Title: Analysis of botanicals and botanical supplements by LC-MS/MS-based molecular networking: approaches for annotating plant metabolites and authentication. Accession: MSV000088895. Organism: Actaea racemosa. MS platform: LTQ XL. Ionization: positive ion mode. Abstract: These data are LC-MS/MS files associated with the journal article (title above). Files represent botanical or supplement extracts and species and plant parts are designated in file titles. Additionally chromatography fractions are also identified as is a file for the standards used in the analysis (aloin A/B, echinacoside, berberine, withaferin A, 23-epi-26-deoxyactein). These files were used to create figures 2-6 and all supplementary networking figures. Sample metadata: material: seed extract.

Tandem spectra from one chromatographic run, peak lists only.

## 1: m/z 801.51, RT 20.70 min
big peaks (over 30%) at m/z 783.61.
mid-size peaks (10 to 30%) at m/z 727.59	728.67.
small peaks (up to 10%) at m/z 726.88	729.87	741.63	743.56	757.78	769.62	770.98	777.58	778.88	786.69	788.89.

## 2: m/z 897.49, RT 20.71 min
big peaks (over 30%) at m/z 685.67	767.52.
mid-size peaks (10 to 30%) at m/z 727.66	853.52.
small peaks (up to 10%) at m/z 627.57	684.99	707.66	725.72	749.61	809.49	811.44	874.62	875.71	879.55.

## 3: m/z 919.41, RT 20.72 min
big peaks (over 30%) at m/z 833.54	875.50.
mid-size peaks (10 to 30%) at m/z 747.64	751.52	789.43	793.63.
small peaks (up to 10%) at m/z 657.37	707.58	729.48	775.58	815.35	851.48	889.89	897.27.

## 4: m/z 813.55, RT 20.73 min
big peaks (over 30%) at m/z 769.60	795.67.
mid-size peaks (10 to 30%) at m/z 509.45	707.66	709.63	725.62	751.50.
small peaks (up to 10%) at m/z 595.64	629.63	665.63	687.70	727.55	729.56	753.63.

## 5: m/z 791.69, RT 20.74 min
big peaks (over 30%) at m/z 729.63	747.57	773.72.
mid-size peaks (10 to 30%) at m/z 705.58.
small peaks (up to 10%) at m/z 665.62	687.76	745.75	771.93	785.39.

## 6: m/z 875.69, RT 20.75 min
big peaks (over 30%) at m/z 857.61.
mid-size peaks (10 to 30%) at m/z 769.64	787.69	813.70	831.63.
small peaks (up to 10%) at m/z 727.65.

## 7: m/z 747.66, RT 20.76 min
big peaks (over 30%) at m/z 661.62	689.88	703.43	729.48.
mid-size peaks (10 to 30%) at m/z 433.54	451.42	621.67	665.58	669.57	687.60	736.15.
small peaks (up to 10%) at m/z 415.40	730.61	735.23.

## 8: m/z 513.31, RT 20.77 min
big peaks (over 30%) at m/z 435.42	453.48	495.47.
mid-size peaks (10 to 30%) at m/z 399.45	417.39.
small peaks (up to 10%) at m/z 259.29	335.52	351.44	363.50	377.49	379.46	381.43	397.03	477.39.

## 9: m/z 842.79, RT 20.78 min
big peaks (over 30%) at m/z 743.59	787.65	820.52.
mid-size peaks (10 to 30%) at m/z 685.70	767.49	788.56	798.56	809.50	821.33	831.44.
small peaks (up to 10%) at m/z 569.42	769.52	789.60	811.50.

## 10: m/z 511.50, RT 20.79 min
big peaks (over 30%) at m/z 433.48	451.49	493.33.
mid-size peaks (10 to 30%) at m/z 337.46	379.37	397.51	415.43.
small peaks (up to 10%) at m/z 319.29	335.39	361.31	375.36	395.55	453.40	475.60.

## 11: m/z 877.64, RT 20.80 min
big peaks (over 30%) at m/z 859.59.
mid-size peaks (10 to 30%) at m/z 771.68	789.58	791.39	809.53	815.71	833.69.
small peaks (up to 10%) at m/z 625.51	683.54	701.35	723.69	747.48	765.44	832.99.

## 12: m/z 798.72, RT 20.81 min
big peaks (over 30%) at m/z 743.59	787.60.
mid-size peaks (10 to 30%) at m/z 683.65	723.69	744.73	765.45	776.42	777.14.
small peaks (up to 10%) at m/z 625.52	641.55	682.95	701.58	754.55	788.54.

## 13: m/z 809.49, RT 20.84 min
big peaks (over 30%) at m/z 683.60	723.63	765.51.
small peaks (up to 10%) at m/z 623.67	625.58	641.70	705.50.

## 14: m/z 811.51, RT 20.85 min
big peaks (over 30%) at m/z 685.63	725.61	767.65.
mid-size peaks (10 to 30%) at m/z 593.53	707.51.
small peaks (up to 10%) at m/z 533.51	625.70	627.68	643.70	684.88	723.57	724.48	751.60	789.08.

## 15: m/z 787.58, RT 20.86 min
big peaks (over 30%) at m/z 569.61	743.62	769.57.
mid-size peaks (10 to 30%) at m/z 551.57	725.58.
small peaks (up to 10%) at m/z 665.66	683.56	701.64.

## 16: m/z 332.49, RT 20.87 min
big peaks (over 30%) at m/z 118.86	212.19	214.20.
small peaks (up to 10%) at m/z 116.98	240.29.

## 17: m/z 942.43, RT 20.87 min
big peaks (over 30%) at m/z 551.53	552.55	750.72	810.69	854.70	882.62	898.69.
mid-size peaks (10 to 30%) at m/z 794.66	809.60	838.59	853.99	880.37	881.89	897.59.

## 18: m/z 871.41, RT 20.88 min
big peaks (over 30%) at m/z 567.62	783.62	785.47	811.49	827.65	853.48.
mid-size peaks (10 to 30%) at m/z 685.71	723.63	767.60	809.64	842.78	856.55	871.81.
small peaks (up to 10%) at m/z 627.64.

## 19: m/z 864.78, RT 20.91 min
big peaks (over 30%) at m/z 711.71	717.66	748.53	786.42	787.81	806.51	813.47	820.55	830.18	835.50	838.04	842.51	852.71	855.62.

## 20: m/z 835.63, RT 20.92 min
big peaks (over 30%) at m/z 709.68	749.56.
mid-size peaks (10 to 30%) at m/z 705.63	791.52.
small peaks (up to 10%) at m/z 767.44.

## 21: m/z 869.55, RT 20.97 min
big peaks (over 30%) at m/z 685.58	783.41	825.44.
mid-size peaks (10 to 30%) at m/z 627.55	693.39	765.61	767.40.
small peaks (up to 10%) at m/z 551.59	651.57	683.75	707.19	725.51	809.63	819.02.

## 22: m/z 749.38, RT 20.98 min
big peaks (over 30%) at m/z 625.60	663.55	689.68	690.83	705.48.
mid-size peaks (10 to 30%) at m/z 617.65	623.38	633.47	680.63	691.70	723.83	731.04	731.72	737.12.

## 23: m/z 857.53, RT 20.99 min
big peaks (over 30%) at m/z 769.66	797.53	813.68.
mid-size peaks (10 to 30%) at m/z 709.62	753.60	771.57.
small peaks (up to 10%) at m/z 493.34	535.59	667.67	727.55	811.57	828.08	835.17	838.17.

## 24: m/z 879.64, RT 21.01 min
big peaks (over 30%) at m/z 749.44	767.49	793.56	811.57	835.58.
mid-size peaks (10 to 30%) at m/z 627.64	667.51	685.63	689.55	703.39	707.48	709.77	725.53	833.36.

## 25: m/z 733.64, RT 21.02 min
big peaks (over 30%) at m/z 673.62.
mid-size peaks (10 to 30%) at m/z 435.33	436.59	437.54	455.52	497.34	655.68	672.74	709.88	715.62	721.71.
small peaks (up to 10%) at m/z 417.67	454.31	647.59.

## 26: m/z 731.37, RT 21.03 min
big peaks (over 30%) at m/z 435.44	671.53.
mid-size peaks (10 to 30%) at m/z 417.42	453.52	495.51	653.54	670.50	713.58.
small peaks (up to 10%) at m/z 452.71	477.54	686.60	687.45	712.43	718.66.

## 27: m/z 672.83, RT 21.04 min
big peaks (over 30%) at m/z 300.26	436.51	536.98	546.69	547.58	554.78	560.61	604.92	613.57	628.61	653.22	654.30	655.63	660.94.

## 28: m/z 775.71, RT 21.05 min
big peaks (over 30%) at m/z 689.58	731.62.
mid-size peaks (10 to 30%) at m/z 649.54	746.74	757.66.
small peaks (up to 10%) at m/z 381.54	435.56	453.49	695.66	716.60	739.21	752.01	756.86	762.00.

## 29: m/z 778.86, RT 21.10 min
big peaks (over 30%) at m/z 643.01	652.77	662.93	692.72	710.84	719.72	720.71	735.70	748.72	757.32	764.56	767.61	769.20	770.39.

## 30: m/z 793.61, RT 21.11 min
big peaks (over 30%) at m/z 667.57	707.62	733.52	749.45	775.79.
mid-size peaks (10 to 30%) at m/z 383.41	654.53	747.16	754.76	764.08	770.28	771.38	779.51	793.66.

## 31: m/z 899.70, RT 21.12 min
big peaks (over 30%) at m/z 811.66	855.61.
mid-size peaks (10 to 30%) at m/z 751.64	795.60.
small peaks (up to 10%) at m/z 517.55	577.48	595.57	691.68	709.70	769.67	793.69	813.67	839.59	881.65.

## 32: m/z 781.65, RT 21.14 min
big peaks (over 30%) at m/z 479.45	561.62	695.52	696.86	722.79	737.54	747.13	750.65	759.83	761.23	763.89	766.96	772.38.
mid-size peaks (10 to 30%) at m/z 781.74.

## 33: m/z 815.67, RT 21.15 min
big peaks (over 30%) at m/z 493.50	727.62	771.57.
mid-size peaks (10 to 30%) at m/z 511.53	667.59.
small peaks (up to 10%) at m/z 685.67	711.60	729.57	755.58	792.32	793.33	797.52.

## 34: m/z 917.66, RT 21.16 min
big peaks (over 30%) at m/z 829.64	873.67.
mid-size peaks (10 to 30%) at m/z 831.51	899.72.
small peaks (up to 10%) at m/z 613.43	693.53	709.62	751.69	769.72	787.63	795.76	813.59	839.50	855.72.

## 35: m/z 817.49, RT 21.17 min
big peaks (over 30%) at m/z 435.48	729.76	757.63	773.66	775.67.
mid-size peaks (10 to 30%) at m/z 417.40	453.64	495.65	713.68	728.98	739.48	774.92	791.80	806.14.

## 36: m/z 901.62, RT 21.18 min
big peaks (over 30%) at m/z 813.84	857.64.
mid-size peaks (10 to 30%) at m/z 753.66	813.10	841.69.
small peaks (up to 10%) at m/z 578.64	771.68	796.04	797.52	811.67	815.04	815.91	867.30	883.44.

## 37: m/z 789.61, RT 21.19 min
big peaks (over 30%) at m/z 727.56	745.67	771.60.
small peaks (up to 10%) at m/z 667.63	685.63	729.64.

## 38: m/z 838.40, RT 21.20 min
big peaks (over 30%) at m/z 668.64	707.90	708.61	750.55	794.42	815.48	826.79.
mid-size peaks (10 to 30%) at m/z 626.60	752.64	802.36	819.20	835.78.
small peaks (up to 10%) at m/z 723.03	823.15.

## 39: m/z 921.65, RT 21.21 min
big peaks (over 30%) at m/z 709.63	751.63	791.54	833.56	877.50.
mid-size peaks (10 to 30%) at m/z 747.56.
small peaks (up to 10%) at m/z 665.64	667.66	749.65	817.92	835.60	853.57	886.39	905.88.

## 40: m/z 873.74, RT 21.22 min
big peaks (over 30%) at m/z 569.59	829.55	855.63.
mid-size peaks (10 to 30%) at m/z 551.61	767.63	785.76	811.51.
small peaks (up to 10%) at m/z 509.47	536.72	725.77	769.76	787.66	795.64	813.66.

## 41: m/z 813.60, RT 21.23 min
big peaks (over 30%) at m/z 769.64.
mid-size peaks (10 to 30%) at m/z 509.54	709.66	753.60	795.47.
small peaks (up to 10%) at m/z 535.59	595.61	725.62	727.70	751.62.

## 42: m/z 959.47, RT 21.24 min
big peaks (over 30%) at m/z 569.57	897.64	941.67.
mid-size peaks (10 to 30%) at m/z 551.50	827.73	853.84	871.61	915.62	923.63.
small peaks (up to 10%) at m/z 536.61	749.57	809.74	837.60	881.60.

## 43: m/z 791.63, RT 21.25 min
big peaks (over 30%) at m/z 705.62	729.77	747.65	773.59.
mid-size peaks (10 to 30%) at m/z 435.56	731.59.
small peaks (up to 10%) at m/z 417.38	645.65	665.41	669.82	671.62	728.84	733.68	766.26.

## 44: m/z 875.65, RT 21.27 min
big peaks (over 30%) at m/z 571.62	813.63	831.73	857.70.
mid-size peaks (10 to 30%) at m/z 553.61	570.64	769.64	787.55.
small peaks (up to 10%) at m/z 552.60	569.57	727.67	789.69	815.66	861.76.

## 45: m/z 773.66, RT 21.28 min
big peaks (over 30%) at m/z 729.63.
mid-size peaks (10 to 30%) at m/z 451.52	657.59	685.58	713.64	729.03	750.18	755.61	765.10.
small peaks (up to 10%) at m/z 415.42	433.58	706.44	715.63	762.21.

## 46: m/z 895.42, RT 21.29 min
big peaks (over 30%) at m/z 725.58	765.51	807.50	851.50.
mid-size peaks (10 to 30%) at m/z 683.68	809.32.
small peaks (up to 10%) at m/z 625.52	665.44	667.58	675.39	747.53	826.56	835.62	875.58.

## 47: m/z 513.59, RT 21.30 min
big peaks (over 30%) at m/z 435.49	444.89	453.55	495.50.
mid-size peaks (10 to 30%) at m/z 381.53	395.21	399.27	417.40	439.98	469.22	499.40.
small peaks (up to 10%) at m/z 455.45	491.19	513.43.

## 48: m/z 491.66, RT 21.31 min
big peaks (over 30%) at m/z 155.10	307.34	365.64	422.86	428.34	433.36	449.94	473.42	474.62	491.29.
mid-size peaks (10 to 30%) at m/z 289.36	343.23	375.31	406.54.

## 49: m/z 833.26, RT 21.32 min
big peaks (over 30%) at m/z 788.76	789.82.
mid-size peaks (10 to 30%) at m/z 814.84.
small peaks (up to 10%) at m/z 621.69	703.28	764.80	770.62	798.12	809.66	815.63	817.07	818.41	819.03	824.09.

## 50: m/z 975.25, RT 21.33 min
big peaks (over 30%) at m/z 791.48	871.43	889.40	931.33.
mid-size peaks (10 to 30%) at m/z 705.60	749.72	780.82	799.53	831.56	845.43	849.57	917.54	957.78	967.97.

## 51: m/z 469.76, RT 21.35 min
big peaks (over 30%) at m/z 451.39.
mid-size peaks (10 to 30%) at m/z 287.24	311.25	379.39	433.44.
small peaks (up to 10%) at m/z 265.25	339.24	363.32	377.04	397.45	401.40	415.21	452.26	460.96.

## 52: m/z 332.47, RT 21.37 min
big peaks (over 30%) at m/z 240.30.
mid-size peaks (10 to 30%) at m/z 118.94	212.26.
small peaks (up to 10%) at m/z 214.21.

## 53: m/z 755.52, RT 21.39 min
big peaks (over 30%) at m/z 711.63.
mid-size peaks (10 to 30%) at m/z 651.63	695.63.
small peaks (up to 10%) at m/z 433.62	519.50	537.53	669.64	693.48	705.00	714.10	736.77	741.47	742.97	752.03.

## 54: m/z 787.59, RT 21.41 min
big peaks (over 30%) at m/z 569.57	725.64	743.63	769.60.
mid-size peaks (10 to 30%) at m/z 551.45	683.65	727.56.
small peaks (up to 10%) at m/z 509.63	536.63	665.58.

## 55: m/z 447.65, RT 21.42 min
big peaks (over 30%) at m/z 348.07	378.83	389.37	429.52	430.50.
mid-size peaks (10 to 30%) at m/z 286.89	372.90	373.90	384.31	387.11	388.03	401.84	407.63	447.55.

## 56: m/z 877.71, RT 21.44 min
big peaks (over 30%) at m/z 789.77	809.62	815.63	833.54	859.76.
mid-size peaks (10 to 30%) at m/z 771.74	859.11.
small peaks (up to 10%) at m/z 765.42	771.06	788.87	817.52	819.40	831.49	855.55.

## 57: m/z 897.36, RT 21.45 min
big peaks (over 30%) at m/z 685.56	727.63	767.62	809.64	853.56.
mid-size peaks (10 to 30%) at m/z 593.52	627.61	635.47	707.75	766.89	852.60.
small peaks (up to 10%) at m/z 709.44	828.75	885.41.

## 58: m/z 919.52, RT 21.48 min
big peaks (over 30%) at m/z 833.52	875.50.
mid-size peaks (10 to 30%) at m/z 831.74.
small peaks (up to 10%) at m/z 673.31	747.78	751.45	789.47	815.54	830.67	850.88	859.88	901.05	902.07	907.27.

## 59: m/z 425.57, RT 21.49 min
big peaks (over 30%) at m/z 171.06	215.12	216.32	221.15	242.98	308.89	312.73	340.54	357.26	362.36	367.35	407.51.
mid-size peaks (10 to 30%) at m/z 363.20	414.78.

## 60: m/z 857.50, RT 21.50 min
big peaks (over 30%) at m/z 769.64	797.66	813.63.
mid-size peaks (10 to 30%) at m/z 709.66	753.71.
small peaks (up to 10%) at m/z 535.52	553.50	667.52	727.62	771.38	799.65	838.10	839.61	843.32.

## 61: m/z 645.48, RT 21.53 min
big peaks (over 30%) at m/z 520.69.
mid-size peaks (10 to 30%) at m/z 627.58	640.53.
small peaks (up to 10%) at m/z 502.68	525.59	576.88	613.88	617.10	631.98	636.29	637.90	641.18.

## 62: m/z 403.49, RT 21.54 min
big peaks (over 30%) at m/z 266.76	334.88	385.36.
mid-size peaks (10 to 30%) at m/z 199.23	216.87	218.91	276.90	283.99	284.90	286.75	341.77	343.12.
small peaks (up to 10%) at m/z 340.28	386.31.

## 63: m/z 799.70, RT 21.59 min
big peaks (over 30%) at m/z 551.51	739.62	755.70.
mid-size peaks (10 to 30%) at m/z 695.60	711.77	713.91	761.16	763.09	765.44	769.87	776.93	781.57	788.43	799.62.

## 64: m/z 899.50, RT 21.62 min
big peaks (over 30%) at m/z 811.62	855.62.
mid-size peaks (10 to 30%) at m/z 595.62	751.63	795.71	839.58.
small peaks (up to 10%) at m/z 535.61	577.57	691.63	709.65	769.68	813.60	881.66	885.24.

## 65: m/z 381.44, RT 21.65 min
big peaks (over 30%) at m/z 171.02	254.91	265.09	318.19	319.47	323.15	335.25	363.40.
mid-size peaks (10 to 30%) at m/z 154.99	267.18	371.91	372.54.
small peaks (up to 10%) at m/z 345.37	349.48.

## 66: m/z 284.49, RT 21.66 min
big peaks (over 30%) at m/z 284.42.
mid-size peaks (10 to 30%) at m/z 216.95	266.39	268.23.
small peaks (up to 10%) at m/z 84.77	94.76	139.17	151.05	172.15	209.32	210.08	249.30	256.05	267.27.

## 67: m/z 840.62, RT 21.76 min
big peaks (over 30%) at m/z 683.08	772.37	782.82	796.47	817.27	819.36	823.44	825.54	826.87	828.93	830.65.
mid-size peaks (10 to 30%) at m/z 657.67	783.64	813.97.

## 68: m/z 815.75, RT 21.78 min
big peaks (over 30%) at m/z 667.52	727.71	771.60.
mid-size peaks (10 to 30%) at m/z 493.50	511.53	711.52.
small peaks (up to 10%) at m/z 685.58	689.83	729.62	772.74	776.87	797.69	800.82	815.66.

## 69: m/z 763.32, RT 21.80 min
big peaks (over 30%) at m/z 695.75.
mid-size peaks (10 to 30%) at m/z 694.86	739.53	740.48	756.62.
small peaks (up to 10%) at m/z 677.36	683.13	712.71	717.59	728.27	743.67	744.53	751.33	758.79.

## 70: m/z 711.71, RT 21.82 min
big peaks (over 30%) at m/z 651.66	667.47	711.84.
mid-size peaks (10 to 30%) at m/z 653.67.
small peaks (up to 10%) at m/z 493.58	625.58	668.22	681.63	686.60	691.50	692.83	694.81	697.63	703.01.

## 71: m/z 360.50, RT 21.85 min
big peaks (over 30%) at m/z 118.92	240.29.
mid-size peaks (10 to 30%) at m/z 268.45.
small peaks (up to 10%) at m/z 116.96	136.05	242.30.

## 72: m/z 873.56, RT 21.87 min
big peaks (over 30%) at m/z 569.55	785.61	811.71	829.57	855.66.
mid-size peaks (10 to 30%) at m/z 551.52	767.78.
small peaks (up to 10%) at m/z 536.42	707.63	725.55	743.65	769.66	787.79	859.55.

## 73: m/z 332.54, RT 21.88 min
big peaks (over 30%) at m/z 240.27.
mid-size peaks (10 to 30%) at m/z 118.93	212.16.
small peaks (up to 10%) at m/z 116.99	214.22	216.98	241.29.

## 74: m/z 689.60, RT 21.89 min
big peaks (over 30%) at m/z 671.02	671.84	676.68	680.22	682.59.
mid-size peaks (10 to 30%) at m/z 426.71	552.40	621.08	640.24	659.02	665.52	672.89	675.35	680.93.

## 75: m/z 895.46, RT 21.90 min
big peaks (over 30%) at m/z 683.59	765.40.
mid-size peaks (10 to 30%) at m/z 625.51	705.61	723.67	725.58	851.58.
small peaks (up to 10%) at m/z 569.55	623.73	707.53	747.57	809.46	826.88	877.61.

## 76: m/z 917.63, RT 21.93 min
big peaks (over 30%) at m/z 749.40	787.51	831.49	873.60.
mid-size peaks (10 to 30%) at m/z 705.63	729.42	745.56	771.43	773.44	791.46.
small peaks (up to 10%) at m/z 711.81	813.52	871.27	894.39.

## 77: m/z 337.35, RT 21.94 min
big peaks (over 30%) at m/z 217.01	218.96	249.24	279.29	319.29.
mid-size peaks (10 to 30%) at m/z 181.09	193.01	208.97	235.38	267.45	293.01	320.22	323.27.
small peaks (up to 10%) at m/z 277.19.

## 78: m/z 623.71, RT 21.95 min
big peaks (over 30%) at m/z 416.21	623.68.
mid-size peaks (10 to 30%) at m/z 299.20	438.85	563.54	579.53	603.77	605.58.
small peaks (up to 10%) at m/z 311.52	429.29	432.05	439.54	565.42	566.66.

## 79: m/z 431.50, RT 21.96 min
big peaks (over 30%) at m/z 431.44.
mid-size peaks (10 to 30%) at m/z 311.27	312.43	363.00.
small peaks (up to 10%) at m/z 227.02	294.98	303.31	305.41	314.12	343.16	371.12	373.24	401.22	413.35.

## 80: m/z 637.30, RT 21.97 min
big peaks (over 30%) at m/z 617.79.
mid-size peaks (10 to 30%) at m/z 486.38	510.67	568.25	568.91	608.69	619.83.
small peaks (up to 10%) at m/z 283.13	449.54	521.03	577.51	598.49	601.55	603.62.

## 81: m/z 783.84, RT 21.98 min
big peaks (over 30%) at m/z 783.72.
mid-size peaks (10 to 30%) at m/z 774.57.
small peaks (up to 10%) at m/z 665.17	668.58	672.73	739.58	752.14	756.25	760.63	765.61	766.66	768.78	769.40	773.07.

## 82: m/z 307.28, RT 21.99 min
big peaks (over 30%) at m/z 275.25	289.22.
mid-size peaks (10 to 30%) at m/z 152.93	237.30	247.05	249.33	251.07	257.06.
small peaks (up to 10%) at m/z 133.16	163.20	207.10	229.04	279.07	292.33.

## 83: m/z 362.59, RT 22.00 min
big peaks (over 30%) at m/z 118.92	120.01	241.36	242.37.
mid-size peaks (10 to 30%) at m/z 240.37	243.32	244.40.
small peaks (up to 10%) at m/z 120.94	227.06	264.36	270.31	305.35	321.13	345.21.

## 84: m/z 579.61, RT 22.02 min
big peaks (over 30%) at m/z 510.83	521.48	579.64.
mid-size peaks (10 to 30%) at m/z 391.28	442.93	479.53	511.50	534.74	561.54	570.63.
small peaks (up to 10%) at m/z 421.62	452.89	563.03	564.33.

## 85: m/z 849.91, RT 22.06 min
big peaks (over 30%) at m/z 805.54.
mid-size peaks (10 to 30%) at m/z 665.62	790.93	791.77	801.78	832.95.
small peaks (up to 10%) at m/z 745.52	747.67	763.53	781.65	826.08	830.13	835.23	836.07.

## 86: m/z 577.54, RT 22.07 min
big peaks (over 30%) at m/z 519.51	577.63.
mid-size peaks (10 to 30%) at m/z 520.64.
small peaks (up to 10%) at m/z 331.22	440.74	450.93	461.03	508.86	538.62	548.77	559.12	569.76.

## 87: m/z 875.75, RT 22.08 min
big peaks (over 30%) at m/z 787.70	813.69	831.63	857.61.
mid-size peaks (10 to 30%) at m/z 769.76.
small peaks (up to 10%) at m/z 553.54	571.74	727.69	771.66	789.72	846.52	850.43	858.64.

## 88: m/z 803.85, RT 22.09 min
big peaks (over 30%) at m/z 785.46.
mid-size peaks (10 to 30%) at m/z 711.72	741.73	759.63	774.40	777.22	786.56	788.96	791.84.
small peaks (up to 10%) at m/z 743.72	745.60	761.69	765.35	790.48.

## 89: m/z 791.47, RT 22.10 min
big peaks (over 30%) at m/z 665.64	705.59	747.42.
small peaks (up to 10%) at m/z 645.61	654.80	658.78	665.00	687.46	722.97	768.55	769.47	776.61	777.52	779.58.

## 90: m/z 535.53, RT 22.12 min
big peaks (over 30%) at m/z 353.33	361.39	403.46	475.70	477.49	506.30	517.63	535.50.
mid-size peaks (10 to 30%) at m/z 377.33	406.64	408.88	466.96	478.55	525.31.

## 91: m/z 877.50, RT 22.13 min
big peaks (over 30%) at m/z 833.65	859.58.
mid-size peaks (10 to 30%) at m/z 747.50	789.62	815.68	817.56.
small peaks (up to 10%) at m/z 435.39	495.63	707.55	771.64	831.43	832.68	858.80	877.69.
